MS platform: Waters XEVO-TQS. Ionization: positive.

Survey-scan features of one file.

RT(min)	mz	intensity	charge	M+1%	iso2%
4.60	842.995	1.3e8	-	-	-
4.60	843.699	1.3e8	-	-	-
4.60	843.571	1.3e8	-	-	-
4.60	843.507	1.3e8	-	-	-
4.60	843.443	1.3e8	-	-	-
4.60	597.463	1.3e8	-	-	-
4.60	597.335	1.3e8	-	-	-
4.60	596.247	1.3e8	-	-	-
4.60	842.163	1.3e8	-	-	-
4.60	842.291	1.3e8	-	-	-
4.60	842.227	1.3e8	-	-	-
4.60	515.466	1.3e8	-	-	-
4.60	515.530	1.3e8	-	-	-
4.60	515.594	1.3e8	-	-	-
4.60	515.658	1.3e8	-	-	-
4.60	515.722	1.3e8	-	-	-
4.60	515.850	1.3e8	-	-	-
4.60	515.914	1.3e8	-	-	-
4.60	515.978	1.3e8	-	-	-
4.60	515.786	1.3e8	-	-	-
4.60	843.635	1.3e8	-	-	-
4.60	350.888	1.3e8	-	-	-
4.60	350.952	1.3e8	-	-	-
4.60	761.195	1.3e8	-	-	-
4.60	432.314	1.3e8	-	-	-
4.60	433.402	1.3e8	-	-	-
4.60	760.299	1.3e8	-	-	-
4.60	760.235	1.3e8	-	-	-
4.60	760.171	1.3e8	-	-	-
4.60	433.466	1.3e8	-	-	-
4.60	761.387	1.3e8	-	-	-
4.60	761.323	1.3e8	-	-	-
4.60	761.259	1.3e8	-	-	-
4.60	761.131	1.3e8	-	-	-
4.60	761.067	1.3e8	-	-	-
4.60	679.458	1.3e8	-	-	-
4.60	679.394	1.3e8	-	-	-
4.60	842.099	1.3e8	-	-	-
4.60	350.824	1.3e8	-	-	-
4.60	351.080	1.3e8	-	-	-
4.60	843.763	1.3e8	-	-	-
4.60	597.399	1.3e8	-	-	-
4.60	516.042	1.3e8	-	-	-
4.60	843.827	1.3e8	-	-	-
4.60	350.760	1.3e8	-	-	-
4.60	350.631	1.3e8	-	-	-
4.60	516.106	1.3e8	-	-	-
4.60	761.451	1.3e8	-	-	-
4.60	350.695	1.3e8	-	-	-
4.60	679.586	1.3e8	-	-	-
4.60	843.891	1.3e8	-	-	-
4.60	761.515	1.3e8	-	-	-
4.60	843.955	1.3e8	-	-	-
4.60	761.579	1.3e8	-	-	-
4.60	597.591	1.3e8	-	-	-
4.60	597.527	1.3e8	-	-	-
4.60	596.183	1.2e8	-	-	-
4.60	679.522	1.2e8	-	-	-
4.60	760.107	1.2e8	-	-	-
4.60	761.643	1.2e8	-	-	-
4.60	516.170	1.2e8	-	-	-
4.60	433.530	1.2e8	-	-	-
4.60	679.650	1.2e8	-	-	-
4.60	597.655	1.2e8	-	-	-
4.60	433.594	1.2e8	-	-	-
4.60	761.707	1.2e8	-	-	-
4.60	350.567	1.2e8	-	-	-
4.60	351.208	1.2e8	-	-	-
4.60	844.019	1.2e8	-	-	-
4.60	597.719	1.1e8	-	-	-
4.60	679.714	1.1e8	-	-	-
4.60	597.783	1.1e8	-	-	-
4.60	597.911	1.1e8	-	-	-
4.60	679.842	1.1e8	-	-	-
4.60	597.975	1.1e8	-	-	-
4.60	679.906	1.1e8	-	-	-
4.60	679.778	1.1e8	-	-	-
4.60	761.771	1.1e8	-	-	-
4.60	516.234	1.1e8	-	-	-
4.60	433.978	1.1e8	-	-	-
4.60	433.722	1.1e8	-	-	-
4.60	433.914	1.1e8	-	-	-
4.60	842.035	1.1e8	-	-	-
4.60	597.847	1.1e8	-	-	-
4.60	761.835	1.1e8	-	-	-
4.60	433.658	1.1e8	-	-	-
4.60	679.970	1.0e8	-	-	-
4.60	433.786	1.0e8	-	-	-
4.60	761.899	1.0e8	-	-	-
4.60	433.850	1.0e8	-	-	-
4.60	598.039	9.8e7	-	-	-
4.60	434.042	9.7e7	-	-	-
4.60	761.963	9.6e7	-	-	-
4.60	270.226	9.6e7	-	-	-
4.60	844.083	9.6e7	-	-	-
4.60	678.114	9.4e7	-	-	-
4.60	801.839	9.4e7	-	-	-
4.60	434.106	9.2e7	-	-	-
4.60	801.967	9.1e7	-	-	-
4.60	680.034	9.0e7	-	-	-
4.60	516.298	8.9e7	-	-	-
4.60	801.775	8.8e7	-	-	-
4.60	801.711	8.8e7	-	-	-
4.60	598.103	8.8e7	-	-	-
4.60	844.147	8.7e7	-	-	-
4.60	762.027	8.7e7	-	-	-
4.60	434.170	8.6e7	-	-	-
4.60	801.647	8.4e7	-	-	-
4.60	680.098	8.4e7	-	-	-
4.60	802.031	8.2e7	-	-	-
4.60	432.250	8.1e7	-	-	-
4.60	801.583	8.1e7	-	-	-
4.60	598.167	7.8e7	-	-	-
4.60	844.211	7.7e7	-	-	-
4.60	270.290	7.7e7	-	-	-
4.60	680.162	7.6e7	-	-	-
4.60	802.095	7.4e7	-	-	-
4.60	762.091	7.4e7	-	-	-
4.60	801.455	6.9e7	-	-	-
4.60	801.519	6.9e7	-	-	-
4.60	434.234	6.8e7	-	-	-
4.60	680.226	6.6e7	-	-	-
4.60	598.231	6.5e7	-	-	-
4.60	762.155	6.4e7	-	-	-
4.60	760.043	6.4e7	-	-	-
4.60	516.362	6.3e7	-	-	-
4.60	844.275	6.3e7	-	-	-
4.60	762.219	5.8e7	-	-	-
4.60	596.119	5.6e7	-	-	-
4.60	680.290	5.4e7	-	-	-
4.60	516.490	5.2e7	-	-	-
4.60	598.295	5.2e7	-	-	-
4.60	516.426	5.1e7	-	-	-
4.60	844.339	5.1e7	-	-	-
4.60	516.554	4.6e7	-	-	-
4.60	516.682	4.5e7	-	-	-
4.60	270.354	4.4e7	-	-	-
4.60	516.874	4.3e7	-	-	-
4.60	516.618	4.0e7	-	-	-
4.66	268.370	1.1e8	-	-	-
4.71	568.018	3.8e7	-	-	-
4.71	567.826	3.8e7	-	-	-
4.76	538.894	7.1e7	-	-	-
4.76	538.702	6.7e7	-	-	-
4.76	538.766	6.7e7	-	-	-
4.76	292.953	6.7e7	-	-	-
4.76	538.958	6.7e7	-	-	-
4.76	620.698	6.5e7	-	-	-
4.76	293.081	6.4e7	-	-	-
4.76	538.830	6.4e7	-	-	-
4.76	292.697	6.3e7	-	-	-
4.76	620.506	6.2e7	-	-	-
4.76	538.638	6.2e7	-	-	-
4.76	538.510	6.2e7	-	-	-
4.76	620.954	6.1e7	-	-	-
4.76	620.762	6.1e7	-	-	-
4.76	620.890	6.1e7	-	-	-
4.76	784.429	6.0e7	-	-	-
4.76	702.565	6.0e7	-	-	-
4.76	784.558	6.0e7	-	-	-
4.76	620.570	5.9e7	-	-	-
4.76	293.145	5.9e7	-	-	-
4.76	539.022	5.9e7	-	-	-
4.76	784.686	5.8e7	-	-	-
4.76	702.949	5.8e7	-	-	-
4.76	784.494	5.8e7	-	-	-
4.76	620.634	5.8e7	-	-	-
4.76	702.629	5.8e7	-	-	-
4.76	784.878	5.8e7	-	-	-
4.76	620.442	5.7e7	-	-	-
4.76	784.750	5.7e7	-	-	-
4.76	784.813	5.7e7	-	-	-
4.76	702.821	5.7e7	-	-	-
4.76	538.574	5.7e7	-	-	-
4.76	702.501	5.6e7	-	-	-
4.76	620.826	5.6e7	-	-	-
4.76	702.437	5.4e7	-	-	-
4.76	621.018	5.4e7	-	-	-
4.76	292.569	5.4e7	-	-	-
4.76	784.621	5.4e7	-	-	-
4.76	538.446	5.3e7	-	-	-
4.76	539.086	5.3e7	-	-	-
4.76	292.505	5.1e7	-	-	-
4.76	703.013	4.9e7	-	-	-
4.76	621.082	4.9e7	-	-	-
4.76	620.378	4.8e7	-	-	-
4.76	539.150	4.8e7	-	-	-
4.76	702.373	4.8e7	-	-	-
4.76	538.382	4.7e7	-	-	-
4.76	620.314	4.5e7	-	-	-
4.76	293.209	4.5e7	-	-	-
4.76	456.831	4.3e7	-	-	-
4.76	621.146	4.3e7	-	-	-
4.76	456.703	4.2e7	-	-	-
4.76	456.895	4.1e7	-	-	-
4.76	620.250	4.0e7	-	-	-
4.76	456.959	3.9e7	-	-	-
4.76	539.214	3.8e7	-	-	-
4.76	456.575	3.7e7	-	-	-
4.76	374.829	3.6e7	-	-	-
4.76	456.511	3.6e7	-	-	-
4.76	457.087	3.4e7	-	-	-
4.76	374.701	3.4e7	-	-	-
4.76	702.181	3.1e7	-	-	-
4.76	539.278	2.8e7	-	-	-
4.76	538.254	2.7e7	-	-	-
4.82	292.889	6.9e7	-	-	-
4.82	292.825	6.8e7	-	-	-
4.82	457.855	6.6e7	-	-	-
4.82	293.017	6.3e7	-	-	-
4.82	292.761	6.1e7	-	-	-
4.82	292.633	5.8e7	-	-	-
4.82	456.767	4.2e7	-	-	-
4.82	456.639	4.0e7	-	-	-
4.82	292.441	3.9e7	-	-	-
4.82	457.023	3.7e7	-	-	-
4.82	374.893	3.5e7	-	-	-
4.82	293.273	3.3e7	-	-	-
4.82	374.765	3.3e7	-	-	-
4.82	374.957	3.3e7	-	-	-
4.82	456.447	3.1e7	-	-	-
4.82	375.085	3.1e7	-	-	-
4.82	457.151	2.9e7	-	-	-
4.82	539.342	2.5e7	-	-	-
4.82	226.886	2.2e7	-	-	-
4.87	129.125	8.6e7	-	-	-
4.87	128.933	8.6e7	-	-	-
4.87	128.805	8.3e7	-	-	-
4.87	129.189	7.3e7	-	-	-
4.87	128.677	7.1e7	-	-	-
4.87	128.613	6.6e7	-	-	-
4.87	458.751	5.9e7	-	-	-
4.87	129.253	5.4e7	-	-	-
4.87	128.549	5.0e7	-	-	-
4.87	457.791	4.8e7	-	-	-
4.87	459.263	4.6e7	-	-	-
4.87	458.879	4.4e7	-	-	-
4.87	459.007	4.3e7	-	-	-
4.87	458.943	4.1e7	-	-	-
4.87	513.801	3.6e7	-	-	-
4.87	128.485	3.5e7	-	-	-
4.92	128.997	8.9e7	-	-	-
4.92	129.061	8.7e7	-	-	-
4.92	129.317	3.1e7	-	-	-
4.92	457.727	2.3e7	-	-	-
4.97	514.057	9.4e7	-	-	-
4.97	128.869	8.5e7	-	-	-
4.97	513.993	8.4e7	-	-	-
4.97	513.929	7.7e7	-	-	-
4.97	128.741	7.5e7	-	-	-
4.97	459.135	4.5e7	-	-	-
4.97	486.981	2.6e7	-	-	-
4.97	487.045	2.6e7	-	-	-
5.03	486.532	6.1e7	-	-	-
5.03	459.455	4.4e7	-	-	-
5.08	458.815	4.8e7	-	-	-
5.08	459.199	4.3e7	-	-	-
5.08	459.391	4.3e7	-	-	-
5.08	459.583	3.7e7	-	-	-
5.13	486.789	3.5e7	-	-	-
5.18	458.623	8.1e7	-	-	-
5.18	459.071	4.4e7	-	-	-
5.18	459.647	3.1e7	-	-	-
5.18	459.711	2.6e7	-	-	-
5.24	459.519	4.1e7	-	-	-
5.34	486.340	6.8e7	-	-	-
5.34	486.148	6.4e7	-	-	-
5.34	485.892	4.6e7	-	-	-
5.34	487.173	2.6e7	-	-	-
5.34	486.917	2.5e7	-	-	-
5.34	487.621	2.3e7	-	-	-
5.40	486.212	6.6e7	-	-	-
5.40	486.468	6.3e7	-	-	-
5.40	485.828	3.9e7	-	-	-
5.40	486.853	3.1e7	-	-	-
5.40	487.237	3.0e7	-	-	-
5.40	487.109	3.0e7	-	-	-
5.40	487.429	2.8e7	-	-	-
5.40	178.934	2.4e7	-	-	-
5.40	179.126	2.4e7	-	-	-
5.45	459.327	4.7e7	-	-	-
5.50	179.062	2.4e7	-	-	-
5.55	268.050	3.4e7	-	-	-
5.55	178.998	2.5e7	-	-	-
5.71	179.190	2.2e7	-	-	-
5.87	487.493	2.7e7	-	-	-
5.98	267.666	2.5e7	-	-	-
6.03	267.986	3.6e7	-	-	-
6.03	267.922	3.4e7	-	-	-
6.03	268.114	3.2e7	-	-	-
6.03	268.242	2.4e7	-	-	-
6.03	684.387	2.4e7	-	-	-
6.08	487.557	2.6e7	-	-	-
6.19	267.858	3.3e7	-	-	-
6.19	268.178	3.0e7	-	-	-
6.19	758.955	2.6e7	-	-	-
6.19	758.507	2.4e7	-	-	-
6.19	758.443	2.4e7	-	-	-
6.19	759.659	2.3e7	-	-	-
6.19	759.211	2.2e7	-	-	-
6.19	759.339	2.2e7	-	-	-
6.24	487.365	2.8e7	-	-	-
6.24	758.699	2.7e7	-	-	-
6.24	759.979	2.2e7	-	-	-
6.29	758.187	2.9e7	-	-	-
6.29	758.251	2.7e7	-	-	-
6.34	757.867	3.6e7	-	-	-
6.34	757.547	2.6e7	-	-	-
6.34	758.379	2.6e7	-	-	-
6.34	758.763	2.5e7	-	-	-
6.40	757.803	3.1e7	-	-	-
6.45	759.851	2.2e7	-	-	-
6.50	757.931	3.2e7	-	-	-
6.50	758.123	2.9e7	-	-	-
6.50	758.571	2.5e7	-	-	-
6.50	758.635	2.5e7	-	-	-
6.50	759.915	2.2e7	-	-	-
6.56	757.995	3.5e7	-	-	-
6.56	758.059	3.2e7	-	-	-
6.56	758.827	3.1e7	-	-	-
6.56	757.739	2.9e7	-	-	-
6.56	758.315	2.7e7	-	-	-
6.56	757.611	2.7e7	-	-	-
6.56	758.891	2.6e7	-	-	-
6.56	759.019	2.4e7	-	-	-
6.56	759.147	2.3e7	-	-	-
6.66	757.675	3.1e7	-	-	-
6.66	759.083	2.2e7	-	-	-
6.82	163.057	4.1e7	-	-	-
6.82	163.121	4.1e7	-	-	-
6.82	162.929	3.9e7	-	-	-
6.82	162.865	3.9e7	-	-	-
6.82	162.737	3.6e7	-	-	-
6.82	162.801	3.5e7	-	-	-
6.82	163.185	3.3e7	-	-	-
6.82	162.673	3.0e7	-	-	-
6.82	162.609	2.9e7	-	-	-
6.82	163.249	2.8e7	-	-	-
6.82	162.545	2.4e7	-	-	-
6.87	162.993	3.6e7	-	-	-
7.03	130.149	7.1e7	-	-	-
7.03	147.948	7.0e7	-	-	-
7.03	148.268	7.0e7	-	-	-
7.03	148.204	7.0e7	-	-	-
7.03	129.957	6.9e7	-	-	-
7.03	130.085	6.8e7	-	-	-
7.03	130.021	6.7e7	-	-	-
7.03	130.213	6.1e7	-	-	-
7.03	129.829	6.1e7	-	-	-
7.03	129.893	6.0e7	-	-	-
7.03	129.765	5.7e7	-	-	-
7.03	130.277	5.4e7	-	-	-
7.03	148.332	5.3e7	-	-	-
7.03	130.341	4.5e7	-	-	-
7.03	129.701	4.4e7	-	-	-
7.03	129.637	3.5e7	-	-	-
7.03	129.573	2.6e7	-	-	-
7.03	130.406	2.5e7	-	-	-
7.08	148.140	6.8e7	-	-	-
7.08	147.884	6.5e7	-	-	-
7.08	83.988	2.3e7	-	-	-
7.14	148.076	7.3e7	-	-	-
7.14	148.012	6.9e7	-	-	-
7.14	147.820	6.0e7	-	-	-
7.14	147.756	5.8e7	-	-	-
7.14	147.692	4.6e7	-	-	-
7.14	147.628	3.8e7	-	-	-
7.14	148.396	2.9e7	-	-	-
7.35	178.870	2.3e7	-	-	-
7.35	178.806	2.2e7	-	-	-
7.40	267.794	2.9e7	-	-	-
7.40	267.730	2.7e7	-	-	-
7.45	250.957	2.2e7	-	-	-
7.56	250.893	2.3e7	-	-	-
7.56	251.085	2.2e7	-	-	-
7.77	250.829	2.3e7	-	-	-
7.77	251.149	2.2e7	-	-	-
7.77	252.941	2.1e7	-	-	-
7.77	251.021	2.1e7	-	-	-
7.82	250.765	2.6e7	-	-	-
7.82	250.701	2.2e7	-	-	-
7.98	145.067	3.6e7	-	-	-
7.98	145.003	3.5e7	-	-	-
7.98	144.811	3.5e7	-	-	-
7.98	145.131	3.3e7	-	-	-
7.98	144.875	3.3e7	-	-	-
7.98	144.939	3.3e7	-	-	-
7.98	144.683	3.2e7	-	-	-
7.98	144.747	3.1e7	-	-	-
7.98	145.195	2.9e7	-	-	-
7.98	144.619	2.7e7	-	-	-
7.98	145.259	2.4e7	-	-	-
8.03	240.010	1.2e8	-	-	-
8.03	239.882	1.2e8	-	-	-
8.03	239.946	1.2e8	-	-	-
8.03	240.138	1.2e8	-	-	-
8.03	240.074	1.2e8	-	-	-
8.03	239.818	1.1e8	-	-	-
8.03	240.202	1.0e8	-	-	-
8.03	240.266	8.4e7	-	-	-
